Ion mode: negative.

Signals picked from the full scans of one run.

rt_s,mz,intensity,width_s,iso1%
1010,1353.991,1.5e1,2,107
1010,571.378,1.2e1,5,-
1011,981.780,6.0e1,13,-
1011,711.498,3.7e1,7,-
1011,1211.881,3.6e1,6,-
1011,563.452,2.9e1,4,-
1011,1337.986,2.9e1,11,-
1011,1051.738,2.5e1,5,-
1011,929.662,2.4e1,4,-
1011,1144.842,2.2e1,8,-
1011,1087.788,2.0e1,3,-
1011,685.502,5.1e1,12,-
1011,873.650,4.4e1,4,-
1011,1132.883,2.4e1,4,-
1011,998.793,2.4e1,5,-
1011,714.193,1.2e1,4,-
1012,1148.852,5.4e1,7,-
1012,467.340,5.2e1,7,-
1012,113.928,3.8e1,14,-
1012,1102.822,3.7e1,11,105
1012,993.759,2.6e1,4,-
1012,136.893,1.7e1,9,-
1012,698.507,5.8e1,4,63
1012,915.690,5.1e1,8,-
1012,1209.895,4.8e1,5,-
1012,916.663,3.9e1,5,-
1012,807.626,3.8e1,14,-
1012,1162.857,3.2e1,6,-
1012,982.753,3.2e1,7,-
1012,953.756,2.7e1,4,-
1012,1130.819,2.6e1,5,-
1012,831.626,2.4e1,4,-
1012,994.778,2.0e1,4,-
1012,1057.781,1.8e1,6,78
1012,1302.931,1.7e1,4,-
1012,693.517,1.7e1,4,-
1012,614.446,1.5e1,5,-
1012,1172.841,1.3e1,4,-
1013,466.339,4.9e1,7,-
1013,919.690,3.7e1,7,-
